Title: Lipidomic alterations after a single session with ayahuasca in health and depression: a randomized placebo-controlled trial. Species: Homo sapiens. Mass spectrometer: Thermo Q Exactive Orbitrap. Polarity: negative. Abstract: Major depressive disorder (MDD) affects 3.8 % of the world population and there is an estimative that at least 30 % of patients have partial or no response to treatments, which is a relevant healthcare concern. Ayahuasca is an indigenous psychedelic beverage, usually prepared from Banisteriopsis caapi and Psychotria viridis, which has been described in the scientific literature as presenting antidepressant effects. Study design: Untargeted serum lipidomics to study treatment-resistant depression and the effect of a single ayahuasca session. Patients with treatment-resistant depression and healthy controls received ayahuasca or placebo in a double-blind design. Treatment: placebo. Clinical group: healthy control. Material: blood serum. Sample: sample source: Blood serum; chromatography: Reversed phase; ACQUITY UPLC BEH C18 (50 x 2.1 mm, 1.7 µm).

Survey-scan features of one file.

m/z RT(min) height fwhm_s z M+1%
229.1081 10.96 3.1e5 13 - -
227.1654 10.96 2.9e5 4 - -
361.1872 10.96 2.8e5 12 - -
303.1450 10.96 2.6e5 14 - -
301.1294 10.96 2.4e5 14 - -
194.9887 10.96 2.2e5 6 - -
531.3172 10.96 2.2e5 8 - -
651.2467 10.96 2.1e5 4 - -
437.4363 10.98 4.3e5 16 - -
925.8104 10.98 3.1e5 6 - -
338.2397 10.98 3.1e5 7 - -
670.5737 10.98 2.7e5 7 - -
227.1290 10.98 2.2e5 5 - -
140.9726 10.98 2.1e5 9 - -
141.0112 10.99 4.0e5 6 - -
952.8286 10.99 3.4e5 4 - -
257.0520 10.99 3.3e5 29 - -
257.2125 10.99 1.9e5 4 - -
203.9999 11.00 2.5e5 5 - -
660.5533 11.00 2.3e5 7 - -
760.4055 11.00 1.9e5 6 - -
424.4245 11.01 3.8e5 7 - -
561.3274 11.01 2.6e5 10 - -
153.0921 11.01 2.5e5 5 - -
549.3652 11.03 3.4e5 17 - -
317.0187 11.03 2.5e5 5 - -
423.2600 11.03 2.4e5 6 - -
746.5132 11.04 4.7e5 7 - -
706.6363 11.04 4.1e5 5 - -
394.9770 11.04 4.1e5 13 - -
172.1424 11.04 2.8e5 14 - -
403.2701 11.04 2.4e5 4 - -
178.1238 11.04 2.0e5 11 - -
285.0263 11.05 2.8e5 8 - -
358.9619 11.05 2.4e5 22 - -
789.7700 11.06 3.7e5 12 - -
405.2679 11.06 3.1e5 6 - -
144.1110 11.06 2.9e5 18 - -
198.9756 11.06 2.8e5 26 - -
226.1450 11.06 2.1e5 11 - -
239.1286 11.07 2.9e5 8 - -
719.7242 11.07 2.5e5 6 - -
471.2599 11.07 1.7e5 3 - -
345.2283 11.10 3.1e5 33 - -
405.2128 11.10 2.9e5 11 - -
417.3225 11.10 2.8e5 6 - -
708.6522 11.11 4.3e5 5 - -
301.0108 11.11 3.3e5 11 - -
150.0018 11.11 2.4e5 13 - -
760.7632 11.12 4.6e5 10 - -
931.5128 11.12 3.0e5 4 - -
227.1654 11.12 2.7e5 8 - -
213.1134 11.12 1.7e5 6 - -
1003.6071 11.13 3.1e5 16 - -
670.5739 11.13 3.0e5 7 - -
489.2704 11.13 2.6e5 6 - -
213.0153 11.13 2.6e5 7 - -
475.2550 11.14 3.2e5 12 - -
309.1737 11.14 2.8e5 14 - -
351.2519 11.14 2.6e5 6 - -
269.1761 11.14 1.8e5 7 - -
1003.5530 11.16 5.0e5 10 1 73
987.5977 11.16 4.9e5 19 - -
925.5768 11.16 4.4e5 11 - -
877.5307 11.16 3.7e5 13 1 86
129.0193 11.16 3.3e5 9 - -
689.5580 11.16 2.7e5 7 - -
362.9818 11.17 4.2e5 75 - -
882.6239 11.17 3.9e5 10 - -
531.2824 11.17 3.3e5 87 - -
1004.6084 11.17 3.3e5 5 - -
951.5642 11.17 3.2e5 10 - -
287.1137 11.17 2.5e5 9 - -
361.2234 11.17 2.3e5 11 - -
425.3271 11.17 2.2e5 6 - -
1006.5825 11.18 3.2e5 10 - -
748.5841 11.18 2.8e5 10 - -
270.2522 11.18 2.0e5 5 - -
1007.5843 11.19 3.5e5 13 - -
433.2441 11.19 3.3e5 9 - -
464.0155 11.19 2.6e5 5 - -
173.9574 11.19 2.3e5 9 - -
926.5788 11.20 3.9e5 15 - -
183.1026 11.20 3.6e5 29 - -
125.0431 11.20 2.8e5 68 - -
627.0184 11.20 2.7e5 7 - -
615.2691 11.20 2.6e5 7 - -
140.9722 11.20 2.1e5 11 - -
276.9428 11.20 2.0e5 7 - -
982.5626 11.22 3.6e5 14 - -
881.6214 11.22 2.9e5 12 - -
216.9174 11.22 2.3e5 8 - -
355.0106 11.22 2.0e5 6 - -
592.6121 11.23 4.6e5 9 - -
459.2604 11.23 3.8e5 33 - -
303.1448 11.23 3.5e5 3 - -
238.9896 11.23 2.9e5 9 - -
1075.5909 11.23 2.6e5 14 - -
487.2548 11.23 2.3e5 8 - -
309.2050 11.24 3.4e5 15 - -
802.8104 11.24 3.0e5 9 - -
224.0232 11.24 2.1e5 19 - -
747.5819 11.25 4.4e5 12 - -
868.6080 11.25 3.8e5 9 - -
204.0000 11.25 2.3e5 6 - -
756.5677 11.26 3.1e5 12 - -
253.1435 11.26 2.4e5 6 - -
280.9790 11.27 4.4e5 14 - -
963.5522 11.27 3.8e5 15 - -
306.0266 11.27 3.5e5 61 - -
297.0081 11.27 3.3e5 17 - -
962.5543 11.27 3.2e5 15 - -
897.6397 11.27 3.2e5 11 - -
1113.5671 11.27 2.7e5 7 - -
391.1975 11.27 2.4e5 5 - -
971.8323 11.27 2.4e5 12 - -
261.1342 11.27 2.0e5 7 - -
871.5925 11.29 4.7e5 12 - -
898.6108 11.29 2.8e5 4 - -
804.5160 11.29 2.6e5 9 - -
355.1763 11.29 2.1e5 6 - -
273.0982 11.30 2.0e5 7 - -
775.6867 11.31 4.4e5 17 - -
931.6071 11.31 3.6e5 14 - -
479.4836 11.31 3.1e5 16 - -
1111.5684 11.31 3.1e5 9 - -
202.9968 11.31 2.3e5 8 - -
799.5533 11.32 5.1e5 17 1 66
961.5521 11.32 4.5e5 14 - -
194.9886 11.32 3.0e5 6 - -
764.5991 11.32 2.6e5 9 - -
216.9179 11.32 2.2e5 12 - -
301.0778 11.32 2.0e5 6 - -
832.5855 11.34 2.5e5 7 - -
217.0881 11.34 2.3e5 19 - -
141.0112 11.35 4.1e5 75 - -
859.6188 11.35 3.3e5 5 - -
351.2518 11.35 3.1e5 14 - -
137.0607 11.35 2.7e5 6 - -
592.2817 11.35 2.1e5 7 - -
531.3171 11.36 2.7e5 22 - -
621.0011 11.37 3.0e5 89 - -
977.9218 11.37 2.6e5 16 - -
495.2249 11.37 2.1e5 6 - -
407.2824 11.37 2.1e5 7 - -
501.2705 11.37 1.7e5 6 - -
699.6147 11.38 5.0e5 21 1 71
843.8534 11.38 3.6e5 10 1 81
141.0122 11.38 2.6e5 9 - -
337.2055 11.38 2.4e5 13 - -
377.1821 11.38 2.0e5 11 - -
184.0979 11.38 2.0e5 6 - -
521.5303 11.40 4.4e5 12 - -
661.5484 11.40 2.4e5 11 - -
523.2562 11.40 2.2e5 4 - -
127.0400 11.41 2.9e5 17 - -
126.9050 11.41 2.1e5 8 - -
171.0663 11.41 2.1e5 9 - -
358.9617 11.42 3.1e5 37 - -
256.2002 11.42 2.6e5 7 - -
465.9867 11.42 2.4e5 7 - -
255.1603 11.42 2.4e5 6 - -
144.1111 11.43 2.2e5 4 - -
675.7021 11.44 5.0e5 7 1 62
489.1911 11.44 2.8e5 37 - -
431.2649 11.44 2.3e5 9 - -
355.1765 11.44 1.7e5 9 - -
885.9007 11.45 3.8e5 9 - -
170.9111 11.45 2.4e5 6 - -
619.3001 11.45 2.2e5 7 - -
423.1794 11.45 2.2e5 8 - -
540.3477 11.45 2.0e5 6 - -
668.6030 11.45 1.8e5 4 - -
159.9756 11.45 1.7e5 6 - -
847.6523 11.48 3.6e5 20 - -
535.5459 11.48 3.0e5 12 - -
450.1984 11.48 1.9e5 5 - -
257.0519 11.49 2.7e5 36 - -
365.2363 11.49 2.1e5 15 - -
355.2125 11.49 2.0e5 4 - -
356.9750 11.49 1.7e5 7 - -
703.7332 11.50 5.1e5 7 - -
217.0138 11.50 4.2e5 27 - -
487.2907 11.50 2.7e5 22 - -
431.1923 11.50 1.9e5 6 - -
591.5717 11.50 1.8e5 12 - -
199.0455 11.51 4.9e5 94 - -
198.9755 11.51 3.1e5 29 - -
287.0447 11.51 2.9e5 29 - -
484.3119 11.51 1.9e5 9 - -
478.2296 11.51 1.9e5 5 - -
165.0669 11.51 1.7e5 7 - -
432.9504 11.53 2.6e5 17 - -
501.3073 11.53 2.5e5 4 - -
445.2079 11.53 2.5e5 18 - -
616.3254 11.53 2.5e5 6 - -
377.2181 11.53 2.4e5 9 - -
591.3185 11.53 2.3e5 25 - -
237.9927 11.53 1.7e5 5 - -
214.1087 11.53 1.7e5 4 - -
